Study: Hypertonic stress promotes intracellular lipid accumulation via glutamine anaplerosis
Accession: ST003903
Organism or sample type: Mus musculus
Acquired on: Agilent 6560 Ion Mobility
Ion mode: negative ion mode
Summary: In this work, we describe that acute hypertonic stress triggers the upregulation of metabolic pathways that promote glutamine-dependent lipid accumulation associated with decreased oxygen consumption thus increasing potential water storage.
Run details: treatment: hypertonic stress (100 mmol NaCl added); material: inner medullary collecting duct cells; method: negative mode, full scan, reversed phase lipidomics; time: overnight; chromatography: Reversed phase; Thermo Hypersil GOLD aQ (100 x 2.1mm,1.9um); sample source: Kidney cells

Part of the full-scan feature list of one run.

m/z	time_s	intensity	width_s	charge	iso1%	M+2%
242.9890	12	8.6e3	43	-	-	-
358.9996	21	8.8e3	20	-	-	-
254.9885	30	7.6e3	17	-	-	-
381.3372	39	1.1e4	14	1	31	-
359.0013	40	8.2e3	47	-	-	-
433.0138	41	7.7e3	21	-	-	-
286.9974	42	8.5e3	33	-	-	-
994.9358	55	8.4e3	17	-	-	-
405.0141	60	8.8e3	55	-	-	-
181.9914	66	2.4e4	9	1	15	-
110.0247	66	1.9e4	6	-	-	-
319.0654	66	1.4e4	6	-	-	-
334.0765	66	1.4e4	6	-	-	-
311.0477	66	1.1e4	5	-	-	-
350.0715	66	9.1e3	5	-	-	-
200.0564	67	1.7e4	7	-	-	-
151.0506	67	1.5e4	7	-	-	-
111.0203	67	9.1e3	7	-	-	-
271.0708	67	9.1e3	6	-	-	-
180.0666	68	2.3e4	8	-	-	-
125.0351	68	2.0e4	8	-	-	-
491.1596	68	2.0e4	6	1	32	-
130.0873	68	1.7e4	6	-	-	-
341.1158	68	1.1e4	6	-	-	-
493.1390	68	8.7e3	5	-	-	-
243.1685	68	8.6e3	7	-	-	-
232.0586	68	8.3e3	7	-	-	-
172.1215	69	1.1e4	6	-	-	-
164.0388	69	1.0e4	6	-	-	-
165.0208	69	9.9e3	14	-	-	-
383.1644	69	9.6e3	8	-	-	-
187.0767	69	8.1e3	5	-	-	-
339.1005	70	1.8e4	6	-	-	-
147.0449	70	1.6e4	7	-	-	-
357.1103	70	1.5e4	6	1	22	31
189.0578	70	1.1e4	6	-	-	-
187.0418	72	2.3e4	6	-	-	-
214.1451	72	1.3e4	8	-	-	-
187.0978	73	2.1e4	8	-	-	-
186.0450	73	7.7e3	4	-	-	-
228.1605	74	8.7e3	7	-	-	-
177.0553	77	9.1e3	14	-	-	-
369.0035	78	8.1e3	25	-	-	-
359.0017	78	7.9e3	34	-	-	-
369.2281	79	1.5e4	10	1	25	-
433.0130	81	7.9e3	30	-	-	-
309.0001	83	1.0e4	36	-	-	-
271.2058	84	8.3e3	9	-	-	-
315.1960	85	2.4e4	8	1	20	-
420.2501	85	1.1e4	8	1	30	-
283.1108	86	1.6e4	6	-	-	-
351.2173	86	1.2e4	14	-	-	-
286.9991	86	8.3e3	39	-	-	-
301.0067	86	8.1e3	33	-	-	-
243.1610	86	8.1e3	10	-	-	-
315.1378	87	1.6e4	7	-	-	-
269.0017	87	7.8e3	37	-	-	-
309.1703	89	1.1e4	9	-	-	-
273.0140	89	8.7e3	33	-	-	-
335.2225	92	1.0e4	13	-	-	-
351.0073	92	8.1e3	34	-	-	-
195.1388	93	1.5e4	11	1	19	-
239.1285	93	1.2e4	9	-	-	-
276.9960	93	8.2e3	31	-	-	-
176.9980	95	8.9e3	41	-	-	-
478.3020	102	7.6e3	18	-	-	-
146.9656	106	1.4e4	152	-	-	-
279.1962	109	1.0e4	15	1	20	-
174.9555	115	1.4e4	39	-	-	-
130.9658	117	1.3e4	36	-	-	-
180.9739	127	9.7e3	41	-	-	-
244.9842	177	7.6e3	8	-	-	-
279.1963	178	9.1e3	33	-	-	-
281.0013	178	7.9e3	16	-	-	-
230.9870	179	7.7e3	37	-	-	-
276.9943	180	9.7e3	21	-	-	-
478.3017	181	1.0e4	26	1	34	-
369.0021	183	8.1e3	17	-	-	-
273.0149	185	7.7e3	9	-	-	-
335.0043	187	7.8e3	20	-	-	-
387.0165	190	9.6e3	13	-	-	-
327.0010	190	8.6e3	35	-	-	-
313.0029	191	8.2e3	51	-	-	-
286.9990	192	1.1e4	42	-	-	-
307.0018	193	1.3e4	55	-	-	-
522.3277	193	9.3e3	20	-	-	-
273.0091	193	8.3e3	26	-	-	-
247.0005	193	8.2e3	63	-	-	-
431.0148	194	8.8e3	20	-	-	-
280.9973	195	9.3e3	46	-	-	-
285.0002	195	8.0e3	26	-	-	-
483.0196	196	1.0e4	16	-	-	-
371.0083	196	9.8e3	54	-	-	-
333.0099	196	9.2e3	33	-	-	-
461.0190	196	7.9e3	27	-	-	-
433.0122	197	1.3e4	51	-	-	-
415.0136	197	1.1e4	53	-	-	-
387.0116	197	1.0e4	43	-	-	-
229.1441	197	9.7e3	20	-	-	-
455.0139	198	1.3e4	47	-	-	-
